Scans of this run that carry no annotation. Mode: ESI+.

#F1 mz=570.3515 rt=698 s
159.1853 44
216.1726 552
216.8478 74
298.3051 50
356.3607 999
357.0969 104
438.4813 61
552.5452 77
553.5117 49
555.5184 46

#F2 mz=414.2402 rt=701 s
313.1197 884
356.1576 125
357.1607 45
369.1821 283
414.2361 999

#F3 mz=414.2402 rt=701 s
351.3669 73
369.3166 999
395.4509 57
396.4053 125
397.3298 64

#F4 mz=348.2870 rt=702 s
137.1417 52
166.1892 44
169.0511 42
203.2322 52
226.2633 83
285.2898 156
289.3320 188
291.7065 47
303.2807 59
304.2764 67
306.3044 88
307.6806 40
313.3803 146
316.3666 126
330.4050 999
331.4076 387
332.3369 53

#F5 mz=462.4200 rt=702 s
323.3923 40
349.4291 999
350.3954 175

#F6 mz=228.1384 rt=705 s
99.0750 89
100.1054 92
122.1440 73
123.0193 44
124.1463 75
127.9044 137
134.8896 114
147.1548 47
155.1971 70
172.1183 80
182.0581 85
193.2402 794
194.1195 69
195.2323 49
196.2473 115
199.1805 69
203.9950 63
211.2458 999

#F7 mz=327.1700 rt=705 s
105.1102 59
149.1024 60
169.1746 72
205.2351 153
207.1848 999
207.8397 152
249.2739 100
251.2687 66
253.3138 206
267.2987 75
299.2826 48
309.3195 487
310.1385 76

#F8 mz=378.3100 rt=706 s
333.3840 999
334.2391 52
360.3894 163

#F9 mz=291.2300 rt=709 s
123.1167 44
135.0803 50
139.0725 187
149.0596 104
151.0727 104
169.1222 44
193.0495 44
209.1507 105
221.1508 987
263.2003 47
273.1844 47
291.2293 999

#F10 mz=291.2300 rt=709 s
121.1364 176
123.1491 493
135.1541 568
149.1773 960
150.9712 517
163.1556 569
193.1850 808
203.2377 344
207.2025 371
209.2418 226
215.1967 211
216.2035 163
229.2883 340
234.1995 353
235.2617 999

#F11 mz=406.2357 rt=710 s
170.1411 82
220.1077 242
277.1545 69
304.1653 999
318.1806 47
322.1756 822
336.1912 110
406.2335 163

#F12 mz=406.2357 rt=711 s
223.2294 78
304.3157 999
305.2706 64
322.3170 65
327.2764 201
336.2693 44
349.3507 55
387.4405 75
388.4070 199

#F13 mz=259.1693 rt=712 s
121.1421 51
135.0672 139
137.1576 372
149.1330 580
159.1832 41
171.2180 50
175.1623 255
175.9451 42
184.1919 47
185.2244 338
187.1621 92
189.1826 343
199.1984 118
203.1548 999
203.9709 91
215.1714 120
217.2469 800
218.0553 116
231.2848 492
232.1021 77

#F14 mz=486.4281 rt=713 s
231.2405 88
235.2591 92
239.2968 73
281.2490 72
300.6900 643
303.3410 71
307.3728 90
357.4125 73
381.3524 134
385.3832 92
386.3100 80
387.4723 71
402.4661 84
405.4762 271
407.4094 81
409.4637 318
411.4792 163
421.6807 67
422.7526 101
428.5071 207
429.3960 89
430.4259 145
431.3534 220
433.4860 68
439.6895 84
441.4975 828
442.5236 89
450.6913 89
451.5514 384
454.4234 308
467.6943 210
468.5725 938
469.4840 999
470.4514 88
474.8474 167
477.6953 87

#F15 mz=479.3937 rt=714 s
213.2214 44
367.4232 999
368.1176 135
392.3728 468
393.0320 45
461.4917 99

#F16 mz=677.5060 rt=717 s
362.3799 42
426.3822 54
474.5445 211
538.5350 999
539.2191 65
556.6709 69
564.6002 118
565.5758 745
572.6182 224
630.7105 159
643.7220 208
645.6165 224
659.7906 99
668.7428 152

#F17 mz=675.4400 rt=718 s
109.1013 46
133.0858 357
140.1433 54
155.0702 42
177.1121 93
227.2005 999
243.1236 40
287.1497 51
647.5336 42

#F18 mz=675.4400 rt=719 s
227.2692 160
562.5000 50
563.5724 104
603.6276 41
647.7700 45
657.7331 99
658.6564 568
667.1495 999

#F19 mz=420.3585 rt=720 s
202.2588 54
216.2594 44
315.3755 42
318.3670 65
319.2853 41
333.3941 483
336.3777 60
357.3298 116
360.3519 85
361.3693 55
362.4372 95
363.7715 44
375.3456 148
376.3517 47
385.3274 50
388.4034 84
390.4688 139
401.6789 108
402.4316 999
403.3917 203
405.3102 62

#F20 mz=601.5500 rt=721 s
460.6555 483
486.7355 73
487.6815 999
489.5907 631
490.3541 48
582.7372 114
583.6882 77

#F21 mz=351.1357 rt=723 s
138.1185 87
149.1443 74
185.2286 65
229.2134 132
291.1828 68
295.2228 93
305.3443 111
309.3198 53
315.3757 95
332.3995 101
333.3974 999
334.3666 89

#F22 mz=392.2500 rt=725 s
289.3575 50
307.3516 103
308.3259 198
374.4013 999
375.1025 98

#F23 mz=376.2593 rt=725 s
97.1313 46
185.2007 49
209.1889 257
218.2719 52
227.2768 73
230.9223 305
253.2910 42
254.2668 56
256.2205 77
291.2912 40
292.2810 61
293.2717 728
302.2404 391
303.3725 106
304.2823 62
313.2949 47
315.3307 57
316.3540 103
317.3452 41
318.3859 81
320.2894 113
326.8340 87
331.2897 305
334.3272 44
340.3483 57
341.2830 65
344.3840 97
345.3182 53
348.1609 92
358.3802 999
359.2959 276
361.3455 73

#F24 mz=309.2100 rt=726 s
115.0739 73
161.1294 51
221.1350 544
231.2409 64
253.2307 999
277.2482 393
291.2742 282

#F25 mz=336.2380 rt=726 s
235.2661 73
280.2986 48
291.2203 999
291.9470 80
300.3493 84

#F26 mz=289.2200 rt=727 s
149.1872 89
167.1529 147
215.2614 69
219.2303 42
227.2601 137
229.2837 43
231.2591 112
233.2483 70
243.2559 127
261.2964 41
271.3236 999

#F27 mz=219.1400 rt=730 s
123.1448 77
149.1269 599
159.1459 166
163.1888 389
173.1762 99
177.1850 241
201.2280 999
202.0815 73

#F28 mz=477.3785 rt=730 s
102.1278 64
140.1069 15
191.1064 14
211.1300 58
305.2445 20
323.2554 126
365.2534 326
477.3781 999

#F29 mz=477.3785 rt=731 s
211.1842 49
323.3789 189
364.4356 42
365.3970 999
390.3867 75
419.4998 42
432.4314 50
442.4211 42
459.4663 191
460.4102 131

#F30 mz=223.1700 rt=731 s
125.1547 42
129.1479 113
137.1692 41
145.0798 105
147.1329 61
166.2027 999
177.1646 126
181.2133 139
207.1573 95

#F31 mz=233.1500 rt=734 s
111.0442 34
135.0804 41
145.0650 8
149.0597 61
149.0962 11
159.0807 10
163.0750 8
163.1117 16
173.0961 13
175.1118 12
177.0911 35
187.1118 34
189.1274 25
191.1068 16
205.1223 46
205.1586 11
215.1432 68
233.1535 999

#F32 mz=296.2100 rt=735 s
222.1955 157
223.2076 304
224.1211 43
240.2572 42
261.3118 42
279.3141 999

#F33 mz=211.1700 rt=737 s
69.0973 71
95.1330 113
109.1090 376
127.0438 139
137.1636 139
138.1674 210
139.9866 58
151.1643 160
155.1726 157
169.2112 95
175.1779 160
193.2028 999
194.0495 134

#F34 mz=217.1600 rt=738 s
95.1332 999
133.1760 41
135.1177 339
147.0905 80
149.1271 50
161.1931 160
173.2197 60
175.2122 109
176.1221 40
189.1590 166
199.2116 270
200.0696 47

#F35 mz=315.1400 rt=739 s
105.0711 99
149.1747 58
167.1301 93
193.1954 429
237.1829 153
257.2400 57
258.2263 60
259.2036 191
269.2329 60
273.1874 84
287.3441 52
297.2722 999

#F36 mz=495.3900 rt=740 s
341.4016 76
362.4441 216
366.3737 50
375.4445 84
383.3939 999
384.3010 42
392.4364 270
435.4396 58
437.4503 305
439.3575 53
448.5327 299
450.5186 60
477.5151 294
478.5228 454

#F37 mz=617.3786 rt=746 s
385.7342 76
387.2964 999
388.2219 92
403.4571 73
437.5225 70
461.6672 64
463.5380 179
471.5385 60
473.3216 348
476.7370 79
478.6754 219
503.6836 610
504.6523 787
505.5932 486
533.6877 82
541.4652 134
542.6501 256
543.5856 208
544.7374 78
554.5851 74
557.5129 115
558.9271 160
559.5280 337
561.1733 126
572.6144 118
581.5904 74
583.6657 90
585.6888 140
588.7277 152
589.5432 89
598.7645 90
599.7520 679
600.5939 379
601.7271 212
602.7405 205
609.0319 185

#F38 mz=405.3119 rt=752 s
169.1613 325
170.1635 999
170.8733 65
219.2640 128
220.1475 130
237.2255 93
277.3337 44
331.3437 55
332.3382 426
347.3617 109
349.2152 302
359.4245 59
363.3744 42
369.3492 59
373.3510 43
386.4376 85
387.3857 496
388.3359 97

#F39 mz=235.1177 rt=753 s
113.0950 81
123.1665 115
147.1653 55
161.1336 148
165.1901 175
177.2240 101
179.0476 999
218.1539 66

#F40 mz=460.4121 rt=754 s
321.4001 383
347.4319 88
348.3890 999
349.3444 102
353.3233 141
388.3770 61
404.3833 107
405.3214 171

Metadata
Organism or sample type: Homo sapiens
Mass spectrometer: LTQ Orbitrap Velos
This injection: method: lipidomics LC-MS/MS positive mode, HSS T3 column, LTQ Orbitrap Velos; material: primary human airway epithelial cells; time: 48 h; treatment: mock infection
Study: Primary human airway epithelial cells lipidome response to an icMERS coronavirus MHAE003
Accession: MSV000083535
